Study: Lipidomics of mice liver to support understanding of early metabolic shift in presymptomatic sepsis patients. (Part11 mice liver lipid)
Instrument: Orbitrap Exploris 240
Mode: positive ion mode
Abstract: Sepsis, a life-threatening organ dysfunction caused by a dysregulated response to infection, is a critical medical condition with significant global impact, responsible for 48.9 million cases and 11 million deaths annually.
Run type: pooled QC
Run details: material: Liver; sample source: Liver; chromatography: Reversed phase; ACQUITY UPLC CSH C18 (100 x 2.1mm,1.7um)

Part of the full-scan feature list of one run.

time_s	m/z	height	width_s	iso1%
708	960.361	1.0e6	11	76
708	712.588	9.5e5	13	51
708	685.560	1.0e6	14	-
712	838.632	1.4e6	15	56
712	1135.256	8.0e5	13	93
712	1134.255	6.9e5	13	-
712	1162.288	4.4e5	11	102
712	752.559	1.3e6	13	50
712	1190.316	3.8e5	11	96
715	1077.272	4.2e5	13	-
717	1076.272	4.1e5	10	-
717	1078.269	3.9e5	15	71
718	863.635	5.2e5	15	-
718	759.637	1.7e6	14	50
718	788.269	1.3e6	11	80
719	785.653	2.2e6	13	50
719	772.621	6.2e5	16	-
720	862.632	1.0e6	14	-
721	1011.251	5.2e5	10	-
721	1010.250	4.6e5	9	-
722	782.569	1.2e6	13	52
722	990.191	7.0e5	12	-
722	773.625	3.3e5	15	34
723	1005.166	1.8e6	10	86
723	1026.281	1.5e6	12	88
723	1041.298	1.3e6	12	81
723	1040.298	1.2e6	14	-
723	989.186	5.5e5	12	-
724	991.185	7.8e5	12	59
724	949.200	5.0e5	10	80
724	764.608	3.0e5	13	22
725	1044.297	3.5e5	12	48
726	762.601	2.2e6	14	-
726	908.239	4.2e6	12	-
726	909.239	3.9e6	11	79
726	937.271	5.3e5	11	70
726	936.270	4.8e5	13	-
726	1010.166	3.9e5	16	-
727	965.302	3.3e5	11	-
728	763.604	1.0e6	15	-
728	1086.249	4.3e5	13	-
728	913.237	4.1e5	11	-
729	1075.232	7.3e5	13	-
729	964.301	3.6e5	12	-
729	1105.261	3.3e5	12	51
730	1100.266	1.8e6	14	102
730	1087.250	4.4e5	11	100
730	1148.309	2.9e5	13	-
732	1104.263	6.8e5	13	-
732	1073.235	1.4e6	13	83
732	740.265	9.7e5	10	70
732	1076.229	4.7e5	12	38
733	610.221	1.9e6	13	-
734	1011.167	3.0e5	14	-
734	1134.254	1.7e6	13	105
734	1190.316	6.7e5	13	107
734	1162.284	6.5e5	11	111
734	1149.309	3.3e5	15	-
734	1194.315	3.1e5	13	61
735	611.221	1.2e6	13	-
735	612.219	8.3e5	13	36
742	834.259	1.0e6	15	82
743	837.256	4.4e5	15	49
744	589.480	4.4e5	13	46
745	1010.326	6.4e5	12	-
745	1012.325	5.6e5	9	53
746	941.284	5.6e5	12	-
746	671.264	5.5e5	10	38
746	636.547	3.5e5	11	-
747	1011.327	6.1e5	10	-
747	1029.176	3.4e5	11	-
747	676.587	3.3e5	12	-
748	668.263	3.2e6	10	58
748	938.285	1.4e6	10	85
748	812.672	1.2e6	14	-
748	662.572	9.2e5	10	40
748	285.010	3.8e5	10	-
748	655.470	1.4e6	11	40
748	919.309	8.6e5	11	-
748	299.062	7.4e5	10	24
748	918.312	4.6e5	8	-
749	948.361	4.1e6	11	87
749	1101.267	1.5e6	11	-
749	1100.265	1.3e6	12	-
749	1072.235	1.1e6	14	97
749	933.324	7.8e5	12	-
749	355.070	7.3e5	12	-
749	895.412	4.7e5	11	-
749	1066.137	3.9e5	5	89
749	1089.251	3.6e5	8	-
749	308.026	3.0e5	12	-
749	202.078	3.4e6	12	13
749	634.541	2.7e6	11	48
749	811.669	2.2e6	14	-
749	639.496	2.1e6	11	46
749	952.360	8.5e5	10	61
749	1086.248	4.3e5	11	81
749	1030.173	3.7e5	13	-
749	942.284	3.7e5	10	-
749	1065.134	3.3e5	12	-
749	1028.175	3.2e5	12	-
749	356.070	3.2e5	10	-
750	815.213	1.3e6	12	70
750	359.028	5.5e5	10	33
750	813.675	4.5e5	12	-
750	906.314	4.3e5	9	-
750	893.447	4.2e5	10	-
750	1076.233	4.0e5	13	62
751	934.345	1.6e6	11	78
751	893.206	8.0e5	10	86
751	915.229	6.2e5	14	56
751	268.978	3.9e5	12	-
751	950.360	3.4e6	11	46
751	1102.266	1.3e6	11	74
751	203.086	6.9e5	10	-
752	1074.233	1.1e6	14	58
752	785.654	7.7e5	14	58
752	445.120	4.2e5	14	47
752	907.314	3.3e5	12	-
753	1051.157	2.9e5	12	105
753	791.626	8.6e5	15	-
753	851.251	8.3e5	3	-
753	852.251	8.2e5	3	32
753	762.595	7.0e5	4	-
753	836.612	4.6e5	4	-
753	1074.305	4.1e5	3	-
753	1049.207	3.4e5	14	-
755	777.233	3.3e5	81	-
757	964.301	1.7e6	12	97
757	686.573	4.8e5	9	-
757	936.269	4.1e5	10	81
757	282.905	3.9e5	133	-
757	350.892	3.2e5	127	-
761	1043.298	3.5e6	14	57
761	990.236	8.6e5	18	-
761	1031.281	3.5e5	12	-
762	991.184	1.2e6	12	-
762	989.186	8.2e5	10	-
762	993.188	5.4e5	10	37
762	214.918	3.1e5	133	-
763	990.190	1.0e6	11	-
763	1010.252	5.6e5	13	-
763	666.514	3.9e5	16	-
763	1028.282	2.0e6	13	65
763	1017.265	1.0e6	14	47
763	688.587	3.2e5	18	-
764	742.196	8.5e5	11	74
764	1010.167	3.2e5	11	-
765	660.556	1.3e6	16	50
765	665.511	8.8e5	17	-
765	796.585	8.3e5	12	54
765	821.278	3.2e5	13	49
765	818.280	1.2e6	13	76
765	741.195	1.1e6	11	-
765	681.485	7.1e5	19	-
766	1011.252	6.8e5	14	-
766	951.199	3.0e5	12	-
767	610.541	7.9e5	13	-
767	615.496	6.8e5	13	39
767	631.470	3.5e5	11	-
767	744.194	3.0e5	11	55
772	838.632	1.6e6	18	-
772	566.551	5.8e5	13	41
774	839.635	9.9e5	18	-
780	1005.166	2.0e6	10	94
780	990.188	1.5e6	10	-
780	989.187	1.4e6	9	-
781	1018.265	4.8e5	9	-
781	1010.325	3.9e5	20	94
782	969.209	1.3e6	9	-
782	967.211	1.0e6	9	-
782	1030.281	7.2e5	9	-
782	686.572	4.3e5	10	47
782	971.206	4.3e5	12	-
782	1026.283	2.2e6	10	101
782	991.187	1.6e6	9	63
782	877.160	4.9e5	8	74
782	1151.305	3.5e5	7	50
783	1065.134	4.1e5	9	100
783	1052.154	3.9e5	10	49
784	908.238	3.5e6	7	81
784	1072.236	2.5e6	8	106
784	1049.210	9.8e5	9	34
784	1165.284	7.2e5	6	-
784	1148.311	3.6e5	9	106
784	1027.178	3.2e5	9	72
784	936.270	2.9e5	4	88
784	1086.248	7.8e5	9	97
784	709.515	5.3e5	7	-
785	745.455	3.9e5	6	-
786	652.588	2.8e6	5	44
786	1118.224	7.0e5	6	106
786	1208.003	2.7e6	5	84
786	1000.288	2.5e6	6	-
786	999.291	2.4e6	6	-
786	758.570	2.3e6	3	52
786	924.270	1.7e6	3	77
786	575.503	1.3e6	5	46
786	786.603	1.2e6	3	-
786	708.512	1.1e6	8	-
786	1162.287	1.0e6	6	115
786	1194.312	9.8e5	5	44
786	313.274	9.7e5	5	20
786	1002.285	9.1e5	5	42
786	337.274	8.5e5	5	-
786	782.572	8.1e5	3	-
786	677.466	7.3e5	6	41
786	811.604	7.1e5	3	-
786	593.514	6.9e5	5	43
786	927.270	5.8e5	5	-
786	1166.282	5.0e5	5	-
786	1176.293	4.7e5	5	114
786	808.586	3.7e5	3	-
786	1117.227	3.5e5	4	-
786	741.196	3.0e5	5	-
786	496.421	3.0e5	5	-
787	802.285	2.9e6	3	70
787	834.257	2.5e6	5	78
787	1255.188	1.3e6	5	102
787	1058.256	1.2e6	6	96
787	1311.250	1.1e6	4	109
787	1258.185	7.1e5	4	51
787	1061.255	7.0e5	6	66
787	870.309	6.4e5	3	-
787	797.181	6.0e5	3	67
787	1224.327	5.5e5	3	-
787	666.603	5.3e5	5	64
787	468.389	4.7e5	6	-
787	1140.256	4.3e5	4	-
787	712.587	3.1e5	4	-
787	836.955	3.0e5	5	-
787	614.484	2.9e5	6	-
788	651.145	3.6e6	4	46
788	800.270	9.4e5	3	-
788	795.182	9.2e5	3	-
788	801.269	8.1e5	3	-
788	840.649	7.0e5	3	-
788	968.312	5.0e5	6	-
788	799.271	4.7e5	3	-
788	526.431	4.4e5	4	-
788	967.317	4.3e5	6	-
790	1074.110	4.1e6	5	-
790	1057.288	3.1e6	5	-
790	268.082	2.8e6	4	-
790	429.089	2.5e6	4	-
790	308.026	2.3e6	5	-
790	225.043	2.3e6	5	-
790	745.547	2.1e6	8	-
790	1086.322	2.1e6	5	94
790	227.451	1.7e6	5	-
791	268.332	2.6e6	5	-
791	445.120	2.6e6	5	-
791	371.101	2.3e6	5	-
791	1129.288	2.0e6	4	-
791	268.581	1.9e6	5	-
791	223.064	1.6e6	5	-
791	733.112	1.6e6	4	-
791	268.830	1.6e6	5	-
791	1098.322	3.8e6	5	-
791	746.569	2.9e6	5	71
791	1191.317	2.7e6	10	98
791	1125.320	2.0e6	5	-
791	227.022	1.6e6	5	-
791	266.999	1.4e6	4	-
791	796.083	1.3e6	7	-
791	750.555	1.1e6	12	-
792	360.362	1.9e6	10	-
793	1026.283	4.4e6	9	75
793	876.303	4.3e6	3	64
793	1260.035	4.0e6	3	62
793	601.519	2.1e6	3	-
793	619.529	1.6e6	3	-
793	678.603	3.2e6	3	-
793	625.237	2.3e6	4	60
793	890.317	1.6e6	3	-
793	779.573	1.2e6	6	-
793	756.893	9.6e5	5	-
793	739.548	9.2e5	3	-
794	624.236	2.8e6	4	-
794	722.529	1.4e6	21	-
794	892.299	1.3e6	6	62
794	764.566	1.1e6	7	-
794	1010.326	8.4e5	3	95
794	618.582	8.1e5	3	-
794	769.566	8.0e5	9	-
794	810.720	6.5e5	5	-
795	834.257	3.3e6	5	61
795	803.590	1.1e6	8	-
795	839.866	9.5e5	5	-
795	755.001	9.3e5	5	-
795	839.616	8.9e5	5	-
795	752.557	8.4e5	5	-
795	805.216	7.9e5	5	-
795	875.651	7.2e5	4	-
795	827.358	6.0e5	5	-
795	807.095	5.2e5	7	-
795	799.669	3.3e6	5	52
795	774.568	1.2e6	5	-
795	784.579	7.2e5	12	-
795	839.742	6.9e5	7	-
795	799.714	6.9e5	4	-
795	787.080	6.7e5	6	-
795	808.844	6.4e5	7	-
795	761.339	6.1e5	9	-
795	904.674	5.0e5	10	-
796	796.585	3.9e6	5	52
796	743.547	1.5e6	5	-
796	779.242	1.2e6	5	-
796	777.575	1.2e6	8	44
796	821.606	1.2e6	7	59
796	772.569	1.2e6	4	-
796	816.099	1.1e6	5	-
796	757.559	8.5e5	6	-
796	828.610	8.3e5	7	-
796	861.631	8.2e5	6	-
796	890.652	6.3e5	5	-
796	797.963	6.0e5	7	-
796	762.896	5.5e5	5	-
797	1296.343	2.8e6	4	114
797	536.613	2.7e6	4	36
797	773.653	2.5e6	5	42
797	790.584	1.2e6	8	-
797	801.590	1.1e6	6	-
797	751.555	9.5e5	11	-
797	810.598	9.4e5	10	-
797	834.616	8.8e5	9	-
797	795.963	8.7e5	6	-
797	681.484	6.9e5	20	-
797	824.984	6.8e5	8	-
797	753.332	6.5e5	6	-
797	1125.833	6.0e5	7	-
797	751.776	5.0e5	3	-
797	817.722	4.9e5	3	-
797	814.223	4.7e5	7	-
797	990.239	2.2e6	7	22
797	850.626	1.1e6	8	-
797	780.684	9.8e5	5	-
797	832.490	8.8e5	9	-
797	758.114	8.5e5	5	-
797	825.108	7.6e5	8	-
797	817.853	7.3e5	4	-
797	759.779	7.3e5	5	-
797	915.677	5.5e5	6	-
797	797.030	4.9e5	4	-
797	803.344	4.7e5	5	-
797	1121.222	4.7e5	5	-
798	1222.326	1.9e6	4	121
798	785.580	1.2e6	7	-
798	844.649	9.4e5	6	57
798	779.454	8.8e5	5	-
798	823.357	8.5e5	6	-
798	782.574	8.3e5	8	-
798	753.221	8.1e5	5	-
798	799.466	8.0e5	6	-
798	801.465	8.0e5	7	-
798	852.626	7.9e5	5	-
798	796.919	7.7e5	6	-
798	832.235	6.8e5	4	-
798	927.689	5.8e5	7	-
798	766.453	5.8e5	4	-
798	771.013	5.5e5	3	-
798	828.862	4.4e5	5	-
798	852.501	4.3e5	5	-
799	748.442	8.4e5	5	-
799	775.908	8.4e5	8	-
799	806.600	7.8e5	8	-
799	800.144	7.4e5	5	-
799	845.122	7.1e5	5	-
799	812.350	6.4e5	4	-
799	754.891	6.0e5	3	-
799	821.477	5.9e5	5	-
799	775.793	5.2e5	6	-
799	787.246	4.9e5	3	-
799	741.551	3.8e5	4	-
799	788.578	8.7e5	8	-
799	813.975	7.9e5	6	-
799	811.603	7.7e5	10	-
799	782.355	7.2e5	5	-
799	837.618	6.7e5	8	-
799	770.901	6.2e5	6	-
799	804.929	5.9e5	6	-
799	835.991	5.8e5	8	-
799	779.018	5.8e5	3	-
799	774.125	5.8e5	6	-
799	789.026	5.5e5	3	-
799	783.800	5.3e5	7	-
799	827.609	5.2e5	4	-
799	846.998	5.0e5	5	-
799	1179.193	4.9e5	15	90
799	683.501	4.8e5	8	-
799	772.684	4.8e5	5	-
799	950.706	4.7e5	10	-
799	815.852	4.4e5	8	-
800	667.528	1.2e6	8	46
800	610.540	9.9e5	3	-
800	819.482	8.6e5	3	-
800	795.256	8.1e5	6	-
800	791.917	7.1e5	8	-
800	805.095	7.0e5	6	-
800	819.604	6.8e5	10	-
